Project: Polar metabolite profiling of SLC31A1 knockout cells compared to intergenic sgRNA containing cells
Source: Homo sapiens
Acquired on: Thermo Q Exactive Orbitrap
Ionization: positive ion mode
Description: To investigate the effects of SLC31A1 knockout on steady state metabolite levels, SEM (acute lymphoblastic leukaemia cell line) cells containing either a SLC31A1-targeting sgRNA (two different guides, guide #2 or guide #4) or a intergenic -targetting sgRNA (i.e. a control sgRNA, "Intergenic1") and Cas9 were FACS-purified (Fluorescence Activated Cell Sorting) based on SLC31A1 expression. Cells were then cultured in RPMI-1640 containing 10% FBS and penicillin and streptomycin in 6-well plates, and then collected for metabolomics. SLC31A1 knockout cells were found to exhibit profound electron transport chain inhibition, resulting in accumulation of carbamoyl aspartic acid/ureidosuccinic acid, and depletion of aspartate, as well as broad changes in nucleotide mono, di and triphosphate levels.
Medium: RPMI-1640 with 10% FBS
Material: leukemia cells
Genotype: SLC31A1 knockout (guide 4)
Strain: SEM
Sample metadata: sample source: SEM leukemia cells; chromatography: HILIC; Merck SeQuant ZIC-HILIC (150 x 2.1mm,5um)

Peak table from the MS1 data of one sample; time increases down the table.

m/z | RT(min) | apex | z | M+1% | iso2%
127.050 | 3.60 | 1.4e6 | - | - | -
96.064 | 3.60 | 9.9e5 | - | - | -
203.081 | 3.60 | 5.8e5 | - | - | -
109.040 | 3.60 | 4.2e5 | - | - | -
329.043 | 3.60 | 3.5e5 | - | - | -
134.060 | 3.60 | 2.9e5 | - | - | -
131.107 | 3.60 | 2.9e5 | - | - | -
135.101 | 3.60 | 2.7e5 | - | - | -
81.045 | 3.61 | 8.8e5 | - | - | -
305.141 | 3.61 | 5.6e5 | - | - | -
114.077 | 3.61 | 4.5e5 | - | - | -
271.109 | 3.61 | 3.1e5 | - | - | -
329.004 | 3.63 | 4.2e5 | - | - | -
150.066 | 3.63 | 2.6e5 | - | - | -
169.089 | 3.63 | 2.3e5 | - | - | -
311.033 | 3.65 | 9.7e5 | - | - | -
113.077 | 3.65 | 6.0e5 | - | - | -
113.080 | 3.65 | 3.4e5 | - | - | -
911.850 | 3.65 | 3.0e5 | 1 | 81 | -
185.058 | 3.65 | 2.9e5 | - | - | -
135.055 | 3.67 | 8.4e5 | - | - | -
905.892 | 3.67 | 7.9e5 | 1 | 39 | 43
599.057 | 3.67 | 6.3e5 | - | - | -
171.084 | 3.67 | 4.8e5 | - | - | -
121.040 | 3.67 | 4.1e5 | - | - | -
453.932 | 3.67 | 3.6e5 | - | - | -
442.912 | 3.67 | 3.4e5 | - | - | -
130.086 | 3.67 | 2.3e5 | - | - | -
183.065 | 3.67 | 2.2e5 | - | - | -
113.067 | 3.69 | 2.0e6 | - | - | -
86.060 | 3.69 | 8.5e5 | - | - | -
468.903 | 3.69 | 8.4e5 | - | - | -
82.052 | 3.69 | 3.4e5 | - | - | -
136.063 | 3.71 | 7.6e5 | - | - | -
467.909 | 3.71 | 7.2e5 | - | - | -
327.135 | 3.71 | 6.7e5 | 1 | 34 | -
881.875 | 3.71 | 3.8e5 | - | - | -
483.907 | 3.71 | 2.9e5 | - | - | -
145.072 | 3.71 | 2.3e5 | - | - | -
150.055 | 3.73 | 1.5e6 | - | - | -
